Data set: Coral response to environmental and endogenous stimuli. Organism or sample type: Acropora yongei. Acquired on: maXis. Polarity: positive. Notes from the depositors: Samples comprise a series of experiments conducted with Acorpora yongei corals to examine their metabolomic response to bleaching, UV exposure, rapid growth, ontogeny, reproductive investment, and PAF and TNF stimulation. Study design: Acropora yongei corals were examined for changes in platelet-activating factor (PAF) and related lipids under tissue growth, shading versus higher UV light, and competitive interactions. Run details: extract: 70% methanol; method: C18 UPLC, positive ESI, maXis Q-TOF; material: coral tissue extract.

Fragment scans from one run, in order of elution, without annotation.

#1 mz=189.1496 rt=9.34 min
MZ  I
118.9663  10
119.0684  12
127.9922  13
128.9644  11
134.0967  100
135.0995  11
148.1136  7
149.1183  50
150.1219  12
157.0895  12
158.0964  9
159.1039  9
173.1029  14
174.1115  14

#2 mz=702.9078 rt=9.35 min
MZ  I
158.9632  24
200.9494  13
226.9494  100
227.9608  13
228.9572  20
270.9850  19
290.8693  12
294.9421  27
295.1139  13
349.2756  14
356.9194  14
362.8506  13
362.9267  28
363.3171  14
393.3023  18
412.9087  13
428.3614  14
670.6484  13

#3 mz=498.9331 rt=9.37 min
MZ  I
91.9792  8
123.0427  11
158.9634  100
173.0089  12
191.0252  9
215.1007  10
226.9520  72
234.7903  8
253.0954  13
255.1131  13
285.2966  8
294.9369  12
335.1982  11
345.8260  11
366.8964  16
429.2979  7
495.5560  11
496.8239  18

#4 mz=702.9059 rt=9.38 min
MZ  I
158.9608  20
218.9267  9
226.9515  100
227.9542  20
235.0954  9
243.9502  11
253.1049  10
294.9469  17
298.8599  11
312.3054  11
340.8991  10
345.1342  9
362.9277  21
364.9282  9
394.3032  10
498.9021  10
537.1254  8
630.9072  10

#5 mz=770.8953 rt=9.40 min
MZ  I
104.1045  15
184.0729  39
226.9489  100
227.9643  15
294.9362  12
343.8271  13
359.9123  12
362.9272  38
381.2790  12
404.9124  11
413.2632  23
414.2782  14
420.9276  12
430.9102  12
432.9224  14
464.8535  14
591.5604  16
644.7903  15

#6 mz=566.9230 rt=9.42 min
MZ  I
107.9652  14
123.0428  10
158.9646  40
178.0905  9
209.0732  11
225.0677  11
226.9530  100
227.9543  17
268.1627  13
294.9392  21
295.9531  13
349.1837  13
386.1029  10
391.1483  9
433.3903  13
497.2724  11
531.3436  15
565.3305  10

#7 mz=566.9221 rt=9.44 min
MZ  I
158.9634  62
159.9742  8
160.9726  8
221.0790  7
226.9515  100
227.9682  9
252.8712  7
294.9353  9
295.8678  8
298.9200  7
299.1667  7
308.8897  7
340.9181  8
371.2480  7
390.7237  8
548.2997  7
556.8374  10
565.3701  10

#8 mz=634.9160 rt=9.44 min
MZ  I
158.9630  45
184.8840  12
226.9527  100
227.9447  9
249.1694  10
252.8712  9
271.9831  9
277.1373  14
294.8621  9
294.9433  25
361.8861  10
362.8598  13
430.9001  10
451.9941  9
475.9729  10
511.4409  9
590.8832  10
632.4889  12

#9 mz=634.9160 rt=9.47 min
MZ  I
125.0178  8
141.9604  9
158.9640  16
200.9501  8
219.1774  10
226.9507  100
227.9584  8
228.9661  7
294.9456  10
323.1394  8
338.9147  7
352.1469  9
359.2446  9
360.2902  9
362.9242  20
459.3223  7
461.3932  8
511.4183  7

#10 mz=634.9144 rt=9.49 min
MZ  I
150.1242  7
177.0844  7
226.9506  100
227.9560  8
243.9372  8
263.1374  11
269.1437  7
278.0944  7
279.1142  7
294.9411  12
307.1455  7
359.8544  8
362.9280  13
382.2866  8
438.8083  7
515.3438  7
536.7740  7
632.6063  9

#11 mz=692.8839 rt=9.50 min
MZ  I
135.0023  24
200.9484  23
216.9229  39
226.9538  100
251.1325  30
284.9262  23
287.2320  28
294.1403  22
335.1245  23
336.3352  23
336.9237  39
349.2570  24
381.3066  35
421.9087  33
446.8828  23
509.1773  24
632.3110  24
639.7896  26

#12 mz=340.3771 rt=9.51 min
MZ  I
108.0889  100
114.0918  71
121.0986  79
135.0029  87
164.9196  73
193.1208  73
197.1127  77
209.1638  79
296.0273  55
298.8245  65
299.3063  82
300.3091  73
302.2816  60
307.1453  92
327.0779  55
338.2905  48

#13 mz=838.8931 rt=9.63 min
MZ  I
106.9540  20
158.9758  18
226.9533  96
249.0332  22
294.9351  34
362.9295  100
362.9985  19
363.9175  20
413.9000  19
430.9160  73
431.9099  20
434.8794  16
498.8958  44
572.8500  18
588.7492  18
589.7782  18
649.4658  16
698.4683  17

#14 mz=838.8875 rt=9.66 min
MZ  I
158.9610  29
200.9600  19
206.1104  12
226.9518  100
288.9184  13
294.9391  19
326.8991  14
362.9265  56
363.9140  13
381.2922  12
417.8543  16
425.2133  15
430.9151  91
431.9198  15
495.6582  12
507.1375  12
566.9009  14
835.5303  15

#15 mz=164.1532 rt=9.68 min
MZ  I
93.0529  8
106.0656  8
117.0573  9
118.0693  8
120.0790  19
121.0886  16
122.0906  9
132.0816  10
133.0922  7
134.0956  84
135.1026  100
146.0959  9
147.1037  10
147.9280  9
148.1088  25
149.1190  42
150.1222  8
162.1365  7

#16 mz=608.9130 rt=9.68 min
MZ  I
134.9954  16
197.0822  15
200.9503  100
200.9849  14
202.9563  16
226.9497  25
238.9124  14
250.2534  14
268.9480  23
281.1496  16
294.9465  14
336.9255  37
371.8066  17
378.9050  17
388.8480  15
430.8654  16
488.8482  15
607.2621  14

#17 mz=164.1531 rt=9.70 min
MZ  I
91.0514  9
100.9580  7
107.0750  7
116.0662  9
120.0820  16
121.0840  15
122.8830  3
134.0944  100
135.1031  95
135.9700  6
136.1067  24
137.0396  7
146.0910  8
147.1030  7
148.1117  34
149.1185  23
149.9822  5
150.1211  8

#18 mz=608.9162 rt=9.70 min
MZ  I
135.0017  11
158.9651  24
174.9345  10
175.0345  11
190.9194  12
200.9511  100
201.9492  15
202.9865  10
221.1185  12
266.9595  12
268.9565  22
280.1614  13
284.1495  14
311.2912  12
434.8881  13
516.9421  12
517.4309  14
605.4069  13

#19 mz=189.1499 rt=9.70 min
MZ  I
105.0623  15
106.0621  14
118.9679  13
121.0872  10
130.0668  16
133.0686  16
134.0942  100
135.0988  30
148.1095  18
149.1200  66
150.1267  33
150.1479  6
156.0901  18
160.1089  16
171.0969  11
172.1084  11
173.1035  14
174.1139  14

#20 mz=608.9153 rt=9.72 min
MZ  I
158.9679  11
183.0635  9
200.9503  100
226.9537  9
250.1836  12
265.9598  10
268.9337  11
270.9774  16
274.6992  11
283.2820  11
292.1192  12
336.9169  11
337.9388  9
352.8286  10
387.2985  11
404.1910  10
475.4534  11
606.7949  9

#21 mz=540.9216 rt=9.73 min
MZ  I
115.0780  9
129.9831  10
135.0010  22
158.9639  11
167.0758  16
173.0762  13
181.0415  10
200.9512  100
207.0992  10
216.0728  9
226.9491  16
238.9211  11
268.8397  13
270.9682  9
353.1651  11
365.1586  11
470.2516  10
539.4086  9

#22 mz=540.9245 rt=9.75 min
MZ  I
128.9532  13
129.9850  31
158.9626  19
159.9687  18
182.0852  18
184.8943  14
200.9515  100
202.9621  17
226.9470  43
265.9539  14
270.9691  18
273.0533  18
313.1638  12
350.2773  13
353.2560  15
383.9895  14
402.8011  13
498.8260  13

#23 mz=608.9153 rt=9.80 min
MZ  I
129.9905  10
158.9638  11
180.9619  10
200.9520  100
200.9825  9
226.9464  18
265.9619  10
265.9899  14
270.9694  10
336.9247  11
337.9293  13
362.9182  10
378.9200  11
473.2969  12
478.1803  9
500.8377  10
509.8704  10
606.3957  10

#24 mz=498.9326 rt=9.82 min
MZ  I
90.9787  11
156.9453  8
158.9629  100
161.1038  10
182.8937  8
222.0861  7
226.9521  35
227.9522  16
237.1047  8
269.1414  7
294.9508  7
323.6795  10
385.2080  7
439.2352  7
457.3194  8
462.8132  9
496.3151  7
497.3988  9

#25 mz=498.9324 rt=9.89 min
MZ  I
111.0934  9
158.9630  100
159.9688  8
162.9401  7
184.8970  9
226.9508  75
227.9590  8
230.9323  7
278.8388  7
293.8883  6
294.9435  8
298.9186  6
371.1512  6
390.8446  7
424.3595  8
425.3271  6
497.2982  7
497.3927  74

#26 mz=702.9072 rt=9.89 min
MZ  I
158.9594  11
207.9571  9
226.9516  100
227.9552  13
242.9253  7
272.9054  8
285.1383  8
294.9352  34
312.8751  7
315.1498  9
334.9320  8
362.9253  35
430.9058  9
455.7877  8
514.7529  8
608.8627  9
634.8519  8
666.8051  8

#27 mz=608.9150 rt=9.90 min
MZ  I
109.0992  8
135.0025  17
158.9629  10
191.0745  13
200.9516  100
226.9512  19
238.9896  8
253.1301  9
265.1140  13
268.9385  11
283.1088  9
336.9261  22
381.8943  10
400.8731  12
404.9112  9
465.2045  9
585.7071  10
606.4044  8

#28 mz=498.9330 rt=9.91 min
MZ  I
90.9761  14
141.9554  6
158.9643  100
176.9684  6
184.8918  7
226.9511  64
228.9535  7
230.9335  6
247.9266  7
310.1147  7
321.8595  6
343.2615  7
370.0942  7
460.0854  6
480.5552  7
496.8463  8
497.2344  9
497.3979  50

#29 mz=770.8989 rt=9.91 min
MZ  I
158.9599  15
200.9526  9
226.9514  100
230.9789  8
277.9160  9
294.9352  17
311.9220  8
362.8403  8
362.9252  46
381.1873  8
391.2190  8
413.2699  12
430.9140  32
431.9495  8
441.2894  9
498.9026  8
538.8843  7
702.8796  8

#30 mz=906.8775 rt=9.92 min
MZ  I
123.0450  16
135.0020  18
200.9657  15
226.9513  57
270.9727  14
296.9981  13
362.9288  43
430.9176  100
464.8925  14
468.1243  16
475.3646  13
498.8967  19
500.9002  15
537.9053  17
566.8915  42
702.8699  13
724.3146  16
838.8010  14

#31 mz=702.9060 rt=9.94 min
MZ  I
158.9613  16
200.9570  13
208.9398  7
226.9509  100
280.8864  7
294.9393  20
301.9295  9
336.9324  8
359.8814  8
362.8399  8
362.9290  31
363.0105  8
377.0212  8
430.9211  23
432.8594  8
454.1364  8
468.2874  8
700.5619  9

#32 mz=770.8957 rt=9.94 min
MZ  I
122.0930  12
158.9620  22
159.9662  8
174.9329  8
226.9505  100
227.9608  7
294.9372  33
320.9742  8
329.2382  7
362.9255  50
363.9363  8
364.9339  7
430.9135  22
455.8345  7
498.9072  9
526.8337  8
614.2075  8
708.5411  7

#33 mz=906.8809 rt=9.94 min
MZ  I
135.0016  15
158.9658  15
191.0993  15
226.9478  48
295.9321  19
314.1049  16
317.0960  14
362.9287  85
370.8714  14
430.9092  100
431.9184  27
447.8981  15
498.8925  38
541.2563  17
566.8834  21
608.8873  14
634.8623  18
804.9457  20

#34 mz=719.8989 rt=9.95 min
MZ  I
158.9653  30
174.9539  13
226.9510  100
227.9518  13
239.9702  15
242.9274  21
243.9399  27
244.9832  12
265.9540  14
310.9282  42
362.9244  19
378.9178  19
379.9212  24
389.0369  13
393.3036  26
492.8436  13
514.9031  19
608.8873  14

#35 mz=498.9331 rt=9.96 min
MZ  I
90.9748  13
156.1337  8
158.9636  100
200.9491  7
226.9507  74
227.9585  7
237.1050  9
242.8455  7
252.8903  8
295.1017  9
295.1529  9
298.9117  10
366.9049  10
368.1945  8
454.2990  9
496.3202  9
496.5013  7
497.2555  7

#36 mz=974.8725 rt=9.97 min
MZ  I
200.9508  13
226.9506  100
228.9512  12
242.9168  10
319.1096  13
364.0779  11
430.9170  41
453.2900  13
462.2960  12
498.9081  22
499.9262  14
566.8937  28
567.9382  15
585.3574  12
668.8696  11
703.8945  11
968.0839  14
971.5298  14

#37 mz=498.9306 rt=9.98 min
MZ  I
90.9777  9
158.9652  100
162.9999  8
179.0995  9
186.9965  8
224.9321  7
226.9523  68
227.9596  7
231.0653  7
233.0906  7
252.8727  10
298.9207  7
362.3277  8
362.9189  9
373.2393  8
391.1984  8
401.2964  7
496.3223  7

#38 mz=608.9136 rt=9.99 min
MZ  I
158.9638  7
200.9547  100
201.9615  7
226.9543  14
251.1319  6
265.9630  12
268.9373  6
270.9322  7
270.9781  11
301.8838  9
336.9278  26
340.1453  8
367.2005  7
541.8632  9
549.3568  7
576.3959  7
606.3889  10
606.8760  7

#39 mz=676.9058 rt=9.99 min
MZ  I
120.9926  12
158.9709  16
175.0582  12
200.9537  100
226.9501  38
268.9462  17
336.9312  17
337.9356  14
356.8818  13
404.9163  26
446.8918  13
463.3518  16
472.9024  12
514.8929  13
601.5632  14
624.8383  14
673.5087  13
674.5472  15

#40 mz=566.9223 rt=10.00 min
MZ  I
90.9763  8
113.0997  5
158.9644  41
159.9655  6
197.0774  5
226.9528  100
227.9548  4
228.9616  4
294.9420  11
318.9388  4
322.8604  5
336.9246  4
359.8560  5
415.3810  4
454.8377  5
520.8362  4
530.8580  4
565.3134  6

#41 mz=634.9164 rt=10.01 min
MZ  I
124.0450  7
158.9637  39
226.9521  100
241.9994  6
277.1837  6
294.9436  14
296.9505  7
333.2850  6
378.0431  6
387.8729  6
395.1698  8
422.9147  7
430.9065  9
431.9212  6
489.8891  6
591.8318  7
624.8344  7
633.1598  6

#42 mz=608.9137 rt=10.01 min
MZ  I
132.9871  14
135.0098  19
158.9679  17
200.9523  100
226.9510  52
265.9618  14
268.9457  25
270.9812  22
294.9545  16
299.9107  13
336.9305  41
355.8127  16
362.9318  13
380.9547  12
407.1819  12
434.3815  17
441.2859  15
605.3729  12

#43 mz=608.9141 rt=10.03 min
MZ  I
132.9884  9
135.0007  10
158.9639  9
200.9512  100
226.9507  20
227.0983  12
249.1519  10
251.2012  9
259.1167  9
268.9289  10
270.9790  11
336.9253  15
338.0409  11
405.9571  13
413.2595  11
447.3487  15
474.8717  9
607.3141  12

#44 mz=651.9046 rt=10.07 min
MZ  I
106.9462  19
107.9694  20
158.9639  34
174.9484  20
216.9262  20
226.9517  100
238.9040  20
242.9256  56
243.9485  20
270.9928  27
285.0953  19
294.9360  19
308.8546  21
311.1322  21
336.9305  21
352.9352  21
378.9154  19
472.9147  21

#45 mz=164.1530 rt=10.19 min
MZ  I
94.0657  8
116.9779  7
117.0533  5
118.0653  5
120.0805  19
121.0935  11
133.0810  5
134.0967  52
134.1553  6
135.1031  100
135.1313  8
136.1067  9
146.0993  6
147.0824  7
147.0978  5
148.1126  9
149.1198  23
150.1240  5

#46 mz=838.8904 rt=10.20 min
MZ  I
129.9860  16
158.9655  18
200.9572  15
226.9516  93
294.9387  20
349.2172  15
362.9281  98
363.9336  18
430.9119  100
431.9357  17
498.9030  47
524.7991  15
540.9469  16
544.8699  16
566.8881  27
634.8692  28
635.8460  19
836.8137  18

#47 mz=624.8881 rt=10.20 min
MZ  I
129.9883  21
158.9613  36
200.9549  63
216.9151  44
218.9227  15
226.9500  100
230.9366  15
264.1288  20
336.9354  33
340.3550  21
352.9034  17
366.9118  20
369.1950  21
393.2173  16
418.8842  19
483.3865  17
591.8553  23
623.3733  25

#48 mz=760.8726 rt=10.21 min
MZ  I
226.9508  89
270.9727  19
299.9241  18
349.9242  17
352.8926  19
362.9427  21
401.2296  19
404.9151  17
420.8850  100
422.8801  33
486.9329  19
488.8770  34
489.8976  28
556.8597  25
557.8763  22
558.8969  20
719.8599  16
757.5793  19

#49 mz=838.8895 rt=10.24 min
MZ  I
158.9627  28
218.9148  13
226.9514  100
232.8972  13
290.1983  17
294.9414  34
336.9235  14
362.9267  79
363.9339  15
378.9134  16
430.9132  98
431.9300  18
481.3055  13
498.9091  44
566.8273  13
566.8878  26
598.8326  13
630.8069  13

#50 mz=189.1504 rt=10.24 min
MZ  I
108.9018  10
119.9639  9
132.0749  10
134.0950  100
135.0981  21
144.0831  16
145.0882  12
145.1049  6
146.0967  11
148.1221  17
149.1184  70
150.1223  24
157.1022  14
160.1073  27
172.0965  13
173.1060  15
174.1232  25
175.1172  8

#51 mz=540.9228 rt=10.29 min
MZ  I
129.9885  27
132.9940  14
135.0035  22
140.9591  15
158.9642  38
200.9522  100
221.0820  13
226.9518  20
263.8945  12
270.9770  28
365.1000  15
375.9410  12
432.3474  17
441.2232  12
471.3444  12
500.2821  13
512.3325  17
539.3519  16

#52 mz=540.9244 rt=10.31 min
MZ  I
129.9865  10
133.9829  12
135.0043  15
158.9641  13
172.0631  12
193.1994  13
200.9512  100
201.9523  12
202.9601  10
226.9519  17
270.9604  9
283.2640  11
286.1991  9
294.9309  9
337.1953  11
353.0966  11
537.8170  18
538.6046  9

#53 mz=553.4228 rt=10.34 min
MZ  I
129.9880  12
158.9634  29
175.0275  13
200.9491  18
226.9503  14
233.0398  11
263.1909  11
269.1138  13
289.1479  11
298.9179  12
305.1053  13
313.1820  100
314.1813  27
315.1787  11
352.9006  16
407.3231  13
551.3654  12
551.6349  15

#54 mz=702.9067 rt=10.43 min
MZ  I
119.0148  5
158.9636  10
175.9540  5
226.9528  100
243.9483  4
294.9391  9
296.9823  5
301.2158  5
362.9284  29
370.9079  5
377.2243  4
381.9587  4
430.9075  7
448.3472  4
489.8861  5
502.8820  6
517.4686  4
543.8785  4

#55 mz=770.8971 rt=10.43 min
MZ  I
158.9628  11
200.9524  6
226.9518  100
294.9403  32
307.1163  6
323.1475  5
327.0085  6
362.9300  31
429.1763  7
430.9173  19
431.9197  7
436.8917  7
498.8022  7
498.8963  11
515.8898  6
685.5319  7
702.8756  6
703.5371  7

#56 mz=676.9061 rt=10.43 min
MZ  I
197.9730  15
200.9532  32
201.9722  20
226.9520  63
265.9587  15
270.9804  37
283.2276  15
336.9285  100
362.9219  16
363.9307  15
404.9149  60
406.9445  15
471.0676  18
472.8990  33
499.9096  15
500.8311  16
540.8909  36
542.9101  16

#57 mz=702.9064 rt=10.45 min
MZ  I
150.1271  4
200.9536  5
226.9499  100
226.9946  6
227.9580  4
228.9583  5
276.9250  4
294.9400  23
320.2192  4
360.9701  4
362.9258  28
430.9091  9
431.9083  4
498.8891  4
501.4261  5
563.0059  4
638.8607  4
700.9764  5

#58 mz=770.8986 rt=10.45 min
MZ  I
106.9543  14
107.9673  16
158.9633  31
216.9290  11
226.9509  86
227.9597  27
294.9383  47
329.1592  13
336.9214  12
362.9268  100
366.9081  12
430.9146  50
460.9782  12
498.8091  13
498.9058  22
566.8823  16
592.8096  12
702.8430  12

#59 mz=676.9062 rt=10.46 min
MZ  I
129.9860  19
200.9502  66
226.9502  25
265.9674  32
270.9770  47
277.1072  16
336.9286  67
362.9289  26
379.9217  16
401.9400  16
403.9370  16
404.9114  100
405.9211  17
406.9534  16
465.2782  18
472.8997  48
540.8798  39
582.8649  21

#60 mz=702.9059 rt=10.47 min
MZ  I
135.0047  5
158.9641  13
200.9453  6
218.9174  5
226.9500  100
227.9545  8
228.9593  6
294.9388  19
335.2705  5
362.9264  28
430.9138  9
430.9853  5
431.9183  7
434.8985  5
569.1078  4
569.3871  5
570.3824  5
616.8088  5

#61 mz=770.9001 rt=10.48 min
MZ  I
158.9641  25
174.9353  11
200.9567  8
226.9509  100
226.9973  11
227.9543  9
294.9424  19
300.9030  11
303.1927  9
312.9628  11
344.1397  7
357.1528  9
362.9266  77
364.9250  8
413.2702  9
414.2810  7
430.9136  39
498.9041  12

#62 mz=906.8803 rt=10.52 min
MZ  I
106.9525  14
158.9603  13
226.9514  61
227.9496  17
270.9667  11
310.9185  14
362.9304  38
365.9221  12
430.9135  100
430.9624  12
431.9173  12
432.9247  12
498.9009  51
521.3636  12
566.8856  32
566.9711  11
643.5082  12
778.7678  12

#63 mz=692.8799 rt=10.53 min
MZ  I
158.9632  33
200.9448  45
216.9228  27
218.9173  16
224.0959  17
226.9517  100
270.9864  16
293.1766  14
294.9483  20
336.9341  52
347.2421  16
352.9021  19
404.9190  27
420.8752  16
488.9164  15
489.8058  15
616.8363  15
657.9361  15

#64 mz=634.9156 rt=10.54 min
MZ  I
123.0409  3
125.0247  4
140.9628  5
158.9606  26
159.9662  5
226.9518  100
227.9623  5
228.9485  4
294.9420  9
346.2493  4
362.9297  16
366.9434  4
437.8818  4
441.7927  5
519.8112  4
569.1394  4
632.5565  4
633.4141  5

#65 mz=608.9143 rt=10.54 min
MZ  I
156.0941  13
158.9674  23
200.9524  100
202.9631  14
211.1241  12
226.9547  39
242.9202  23
249.1541  23
270.9732  17
294.9490  13
306.8997  12
329.2721  14
336.9269  73
338.9703  12
404.9215  17
407.9278  11
472.3897  12
606.9125  12

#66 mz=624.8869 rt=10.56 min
MZ  I
133.0263  12
193.1940  10
200.9522  10
216.9228  18
226.9512  100
287.9661  11
321.2288  12
336.9417  16
352.8997  26
352.9285  13
354.8950  15
362.9272  25
363.9644  11
420.8812  20
421.8981  13
540.8837  12
622.3852  11
623.3670  12

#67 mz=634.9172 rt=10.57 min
MZ  I
133.0858  4
158.9641  24
226.9511  100
227.9547  12
228.9629  8
276.9320  4
294.9391  4
298.9090  4
350.9083  4
362.9326  9
366.8972  4
408.8966  4
409.8872  5
498.8988  4
500.8611  4
525.8217  4
613.5432  4
632.1839  4

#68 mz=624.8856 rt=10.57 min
MZ  I
158.9654  22
200.9528  39
216.9226  100
217.9486  14
218.9243  14
226.9542  49
257.0724  12
270.9753  16
280.8972  14
286.9838  13
293.1425  14
298.9225  14
315.1826  12
336.9247  13
341.3667  13
379.9068  14
421.8269  13
479.2133  13

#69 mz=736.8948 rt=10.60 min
MZ  I
123.0382  11
134.9979  11
200.9485  11
226.9523  100
228.9565  11
294.9408  10
352.9008  15
362.9292  19
363.1584  11
397.2287  11
408.3080  11
430.9169  19
435.0194  12
499.9024  11
676.8745  12
678.1436  12
686.3934  12
734.5262  15

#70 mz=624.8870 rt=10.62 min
MZ  I
134.9999  21
150.1266  17
151.0033  21
158.9612  24
200.9498  32
216.9205  98
218.9146  45
226.9496  100
227.9464  18
228.9560  19
233.1519  19
281.0993  17
297.0589  18
301.2169  19
311.2853  18
336.9245  20
375.9392  22
621.8848  19

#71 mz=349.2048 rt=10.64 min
MZ  I
146.8096  66
217.1720  100
347.1482  48

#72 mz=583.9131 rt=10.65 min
MZ  I
153.0476  15
200.9528  14
226.9503  100
242.9297  26
243.0184  16
243.9421  53
270.1474  17
294.9385  15
310.8998  13
311.9337  14
336.9309  20
350.2699  15
378.9096  14
379.9135  27
447.9166  15
581.5193  15
582.3067  13
582.3547  14

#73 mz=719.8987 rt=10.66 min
MZ  I
107.9774  15
155.0954  17
158.9639  34
172.1171  17
200.9455  16
226.9529  100
243.9427  22
244.9860  23
254.0743  16
310.9226  40
311.9362  17
367.0673  16
367.8952  18
369.2015  16
430.9244  26
446.9211  20
447.9230  19
651.8981  19

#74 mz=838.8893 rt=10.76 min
MZ  I
158.9635  21
200.9632  9
226.9524  63
227.9518  9
294.9381  19
296.9915  8
362.9285  50
430.9153  100
431.9209  18
448.9779  9
484.9896  9
486.5424  9
498.9034  35
514.8894  10
566.8839  14
568.8885  9
641.4946  8
809.7991  9
